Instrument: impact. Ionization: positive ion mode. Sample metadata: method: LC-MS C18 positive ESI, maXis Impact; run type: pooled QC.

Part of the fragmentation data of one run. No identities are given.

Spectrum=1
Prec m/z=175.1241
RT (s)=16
mz	rel. int.
70.0733	100
113.0771	24
130.1027	24
116.0759	13
98.0660	6
158.0974	4
159.0848	4
84.0877	4
68.0577	4
71.0582	4
119.0240	4
175.1249	4
114.0613	3
71.0748	3
156.9810	3
131.0231	3
98.0168	3
161.0363	2

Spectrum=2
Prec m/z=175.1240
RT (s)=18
mz	rel. int.
70.0730	100
130.1032	21
116.0770	17
84.9668	12
131.0087	11
113.0765	10
98.0669	8
98.9806	7
134.0345	5
87.0005	5
112.9968	5
156.9818	5
149.0175	4
159.0815	4
123.0185	4
119.0238	4
175.1249	4
84.0889	4
154.9511	4
135.0037	4
128.0239	4
167.0254	4
120.0246	4
116.9943	3
120.9865	3
68.0570	3
102.9757	3
111.0142	3

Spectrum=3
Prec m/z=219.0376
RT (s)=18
mz	rel. int.
147.0192	100
119.0246	89
101.0147	54
162.9993	53
129.0096	47
84.9670	45
190.9948	45
161.0343	38
137.0352	37
131.0251	37
131.0070	26
149.0179	19
143.0242	19
121.0230	18
144.9885	17
153.0136	16
164.9955	16
192.9915	15
172.9566	13
189.0411	13
113.0132	13
163.9997	12
190.9672	12
160.9671	10
148.0196	10
126.9779	10
103.0124	9
154.9469	9

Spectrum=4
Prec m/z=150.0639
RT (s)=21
mz	rel. int.
105.0096	100
86.9997	100
123.0203	55
128.0252	54
146.0352	34
84.0508	30
110.0140	26
61.0201	24
68.9896	22
135.0346	21
100.0304	20
118.0406	17
96.9946	15
106.0107	15
133.0372	15
82.0207	15
110.0420	13
88.0010	11
119.0245	9
74.0315	9
69.9906	9
88.9978	8
129.0258	8
85.0919	7
111.0156	6
124.0238	6
131.0239	6
104.0601	6

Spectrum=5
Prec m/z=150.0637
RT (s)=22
mz	rel. int.
105.0093	100
87.0001	69
84.0514	60
123.0194	52
128.0249	46
135.0361	32
61.0197	29
110.0404	28
100.0304	23
68.9909	23
146.0347	20
88.0006	17
133.0386	15
96.9924	13
106.0109	13
82.0220	13
74.0321	11
110.0162	11
102.0616	10
87.0335	10
84.0890	9
104.0576	8
118.0396	8
85.0912	7
124.0193	7
119.0261	7
85.0555	6
107.0066	5

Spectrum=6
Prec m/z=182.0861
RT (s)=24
mz	rel. int.
91.0611	100
136.0813	62
119.0551	59
95.0557	45
123.0498	44
107.0554	19
105.0511	12
147.0491	8
118.0711	7
149.0347	6
92.0642	5
109.0707	5
131.0247	5
137.0847	4
77.0461	4
103.0607	4
120.0593	4
124.0536	3
117.0639	2
96.0593	2
65.0471	2
113.0141	2
165.0604	2
108.0584	1
135.0731	1
121.0714	1
174.9877	1
93.0662	1

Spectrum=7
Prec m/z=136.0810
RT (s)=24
mz	rel. int.
91.0611	100
119.0412	95
110.0410	87
107.0553	59
94.0469	32
93.0517	23
92.0303	13
105.0495	13
92.0648	12
82.0468	12
121.0462	10
117.0632	7
120.0249	7
77.0468	5
120.0400	5
95.0559	4
65.0482	4
118.0705	4
111.0464	4
79.0630	3
93.0151	3
131.0229	3
118.9285	3

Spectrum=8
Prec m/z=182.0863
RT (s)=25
mz	rel. int.
91.0612	100
136.0815	64
119.0554	58
123.0502	46
95.0558	45
107.0556	19
105.0514	13
118.0715	8
147.0495	8
92.0644	5
77.0464	5
109.0709	4
149.0353	4
137.0847	4
120.0591	4
103.0613	4
131.0246	3
124.0527	3
96.0589	2
117.0634	2
165.0596	2
113.0158	2
135.0749	1
65.0476	1
121.0693	1
108.0868	1
94.0481	1

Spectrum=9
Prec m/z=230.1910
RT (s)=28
mz	rel. int.
100.0826	100
142.0919	22
196.0652	18
70.0732	17
86.1024	14
205.0228	12
131.0254	11
116.0785	11
84.9674	10
186.0790	10
117.0085	10
133.0402	9
177.0309	9
171.0827	9
114.0976	9
187.0146	8
123.0173	8
105.0095	8
84.0886	7
132.1067	7
230.1900	7
151.0186	7
159.0184	7
169.0017	7
161.0366	7
144.0025	6
112.0547	6
180.0553	6

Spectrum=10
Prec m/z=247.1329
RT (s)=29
mz	rel. int.
86.1040	100
84.0513	43
116.0762	41
147.0207	27
84.0886	24
119.0261	22
129.0095	19
101.0159	15
161.0363	13
70.0753	13
162.9991	12
202.9836	10
174.9897	9
137.0355	9
218.0922	9
158.0861	9
102.0621	8
143.0248	8
118.0909	7
189.0269	7
110.9818	7
145.0410	7
72.0878	7
181.1052	7
132.1077	7
132.0289	7
136.0804	7
165.0368	6

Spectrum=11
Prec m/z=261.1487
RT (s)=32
mz	rel. int.
86.1035	100
254.0589	53
84.0871	29
130.0564	24
166.0801	20
132.1079	18
182.9863	16
130.0921	13
190.9929	13
84.0529	12
148.0639	12
246.0919	12
256.0563	11
178.0991	9
160.0873	9
218.9930	8
147.0172	8
164.0824	8
84.9681	8
157.0829	8
195.1196	7
147.1214	7
213.1238	7
170.0891	7
87.1054	6
129.0112	6
163.0025	6
147.0816	6

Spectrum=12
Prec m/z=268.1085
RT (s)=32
mz	rel. int.
136.0675	100
137.0515	72
221.1698	14
137.1118	9
110.0780	8
266.1898	7
138.0547	5
84.0882	5
152.0632	3
119.0408	3
219.9908	3
122.0773	2
110.0411	2
216.9946	2
192.9953	2
191.9958	2
242.9742	2
220.9871	2
234.9555	2
243.9536	2
164.0000	2
201.0222	2
86.1047	2
198.9859	2
201.9755	2
222.1689	1
143.0240	1
98.9844	1

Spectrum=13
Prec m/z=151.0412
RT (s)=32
mz	rel. int.
105.0099	100
87.0008	94
128.0256	52
146.0352	34
123.0192	33
68.9910	33
100.0307	31
110.0416	23
96.9951	20
118.0393	17
135.0362	16
110.0154	15
106.0096	14
82.0205	14
107.0080	11
88.0009	10
111.0159	6
128.0548	6
66.0265	6
104.0600	6
136.0204	5
101.0317	5

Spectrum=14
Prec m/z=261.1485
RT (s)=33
mz	rel. int.
86.1038	100
84.0876	30
166.0778	27
254.0592	16
130.0553	13
84.0517	12
148.0671	11
234.9566	8
170.0853	8
149.0489	8
84.9656	7
195.1172	7
69.0782	7
178.0943	7
236.9558	6
102.0606	6
129.1085	6
246.0891	6
182.9814	5
130.0933	5
147.0205	5
255.0596	5
87.1077	4
236.0514	4
173.0344	4
213.1266	4
146.0331	4
160.0826	4

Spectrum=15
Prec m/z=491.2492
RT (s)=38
mz	rel. int.
491.2490	100
169.1033	42
240.1745	35
201.0727	33
306.1352	9
252.0863	8
272.1457	8
222.1626	8
417.1613	7
201.1294	7
129.1447	6
112.1179	5
448.8563	5
235.0573	5
127.0924	5
253.0832	4
446.8694	4
130.0592	4
202.0804	4
185.0611	4
130.0909	3
139.1304	3
307.1385	3
449.2355	3
173.0574	3
241.1764	3

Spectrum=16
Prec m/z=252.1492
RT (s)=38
mz	rel. int.
137.0520	100
234.9556	66
136.0673	57
216.9443	11
149.0752	11
118.0712	10
130.0927	10
138.0535	9
161.0742	8
193.0680	8
147.1206	7
235.9543	7
198.9356	6
208.0637	6
110.0788	6
137.0303	6
110.0312	6
129.1088	5
176.9422	5
180.0578	5
194.0495	5
84.0874	5
174.9886	5
117.0605	4
175.1238	4
144.0474	4
203.9421	4
163.0544	4

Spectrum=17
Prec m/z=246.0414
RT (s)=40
mz	rel. int.
162.0607	100
163.0637	29
134.0663	26
84.0868	25
208.0319	21
190.0226	20
226.0437	20
144.0507	14
209.0376	12
227.0484	11
116.0558	11
135.0678	11
72.0891	10
175.0327	9
112.1190	8
152.0755	8
172.0133	8
127.0923	8
230.0378	7
70.0722	7
116.0794	7
100.0821	7
191.0239	7
123.0351	7
193.0416	7
234.9526	7
114.0981	6
159.0610	6

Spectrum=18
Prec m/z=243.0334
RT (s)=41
mz	rel. int.
162.0605	100
134.0656	26
208.0343	26
226.0425	17
190.0222	12
236.0269	11
238.0064	9
116.0552	8
172.0122	8
185.0463	7
144.0507	7
163.0637	6
218.0174	5
199.0447	5
219.9977	5
207.0268	4
133.0585	4
200.0055	3
189.0155	3
188.0388	3
225.0352	3
135.0697	2
209.0347	2
227.0453	2
194.0517	2
109.0290	2
117.0626	2
110.0776	2

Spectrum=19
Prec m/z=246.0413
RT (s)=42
mz	rel. int.
162.0609	100
163.0634	45
134.0661	33
208.0332	26
209.0365	19
84.0513	19
116.0550	18
226.0422	18
135.0691	18
236.0247	15
190.0211	13
238.0039	12
130.0912	11
133.0584	10
172.0100	10
218.0178	9
86.1022	9
150.0251	9
227.0434	9
175.0336	9
207.0264	8
84.0873	8
188.0364	8
144.0515	8
129.1072	8
194.0131	8
114.0316	7
157.0231	7

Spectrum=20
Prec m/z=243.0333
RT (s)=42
mz	rel. int.
162.0602	100
208.0336	31
134.0658	22
226.0427	19
190.0219	16
236.0279	10
163.0630	10
144.0515	9
238.0065	8
116.0558	7
218.0177	7
172.0103	6
185.0478	5
207.0232	5
199.0453	5
219.9981	4
225.0344	4
189.0134	3
200.0067	3
188.0388	3
133.0555	3
209.0344	3
135.0686	2
109.0282	2
132.0503	2
106.0721	2
227.0447	2
110.0762	2

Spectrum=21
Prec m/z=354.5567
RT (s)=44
mz	rel. int.
162.0604	100
208.0492	62
238.0070	28
256.0183	19
254.0384	16
199.0456	16
132.1067	15
219.9982	14
86.1026	13
226.0439	9
185.0485	9
230.0429	8
134.0634	8
280.0166	7
236.0252	7
163.0643	6
190.0370	5
120.0861	5
239.0118	5
110.0797	5
149.0166	4
206.0528	3
131.0068	3
178.0514	3
255.0407	3
144.0511	3
209.0487	3
152.0777	3

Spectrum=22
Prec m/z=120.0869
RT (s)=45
mz	rel. int.
103.0606	100
105.0511	54
91.0613	53
95.0564	42
77.0461	34
120.0866	20
118.0720	14
102.0532	10
104.0633	8
93.0764	4
92.0653	4
106.0541	4
96.0598	2
117.0623	2

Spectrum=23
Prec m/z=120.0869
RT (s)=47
mz	rel. int.
103.0608	100
105.0514	77
91.0613	43
95.0556	32
77.0465	30
120.0868	16
118.0713	12
102.0530	10
104.0633	9
93.0751	7
106.0541	6
92.0648	4
96.0584	3
65.0462	2
117.0626	1

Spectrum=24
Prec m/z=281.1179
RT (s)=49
mz	rel. int.
120.0869	100
235.1849	18
136.0813	17
103.0610	13
151.1289	11
263.9078	9
121.0913	6
84.0514	6
236.0552	5
104.0642	4
182.0841	4
165.0618	4
134.1051	3
150.0817	3
236.1901	3
162.0954	3
162.0602	3
219.1883	3
95.0673	3
119.0578	3
70.0722	3
177.0458	3
174.0930	3
84.0880	3
234.9531	3
240.0346	3
123.0512	3
121.0679	3

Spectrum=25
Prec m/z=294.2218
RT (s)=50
mz	rel. int.
206.1226	100
107.0561	46
207.1261	12
277.1953	10
120.0870	6
149.0666	5
72.0894	4
178.0569	3
166.0925	3
112.1170	3
108.0576	3
84.9665	3
136.0793	3
252.0082	3
130.0557	2
294.2218	2
270.0229	2
147.0799	2
121.0688	2
121.0919	2
223.1493	2
226.0384	2
110.0787	2
126.0599	2
130.0892	2
250.9450	2
234.9566	2

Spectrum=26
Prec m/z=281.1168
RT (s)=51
mz	rel. int.
120.0870	100
235.1839	37
151.1288	12
121.0901	12
136.0801	11
103.0607	10
263.9089	8
236.1882	7
134.1054	5
165.0595	5
70.0728	4
219.1865	4
152.0612	4
86.1035	3
107.0554	3
269.9210	3
123.0513	3
203.9409	3
84.0888	3
119.0586	3
238.0072	3
164.1358	3
182.0866	3

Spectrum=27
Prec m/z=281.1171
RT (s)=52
mz	rel. int.
120.0867	100
235.1844	50
151.1271	19
236.1885	12
103.0608	11
263.9068	10
136.0815	9
165.0590	9
70.0728	8
130.0939	7
84.9684	5
121.0848	5
189.0084	5
110.0768	5
150.0869	5
219.1899	5
245.8972	4
84.0880	4
160.0780	4
135.0389	4
164.1383	4
129.1085	3
150.1185	3

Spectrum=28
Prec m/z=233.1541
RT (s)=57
mz	rel. int.
86.1032	100
216.9447	97
74.0679	57
132.1088	43
198.9357	34
149.0177	28
168.9285	27
204.9457	27
187.1491	26
186.9411	19
175.1256	19
213.9305	18
162.0627	17
183.9206	17

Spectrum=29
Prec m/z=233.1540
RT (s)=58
mz	rel. int.
86.1033	100
216.9442	74
74.0687	48
198.9358	47
132.1080	31
158.9322	26
186.9393	22
156.9769	21
84.9688	19
84.0895	18
168.9307	17
203.9409	16
110.0787	15
146.0648	14
169.9414	12

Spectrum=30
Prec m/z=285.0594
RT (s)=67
mz	rel. int.
146.0651	100
188.0758	96
144.0865	36
263.9070	35
159.0974	24
189.0814	15
170.0645	13
118.0703	12
234.9547	12
147.0714	12
132.0857	12
130.0714	12
244.9400	11
262.9541	11
176.0735	9
215.1439	9
269.9212	8
143.0787	8
84.0885	8
264.9164	7
281.9203	7
110.0780	7
245.9028	7
158.0880	7
264.9965	6
98.0665	6
205.1016	6
142.0694	5
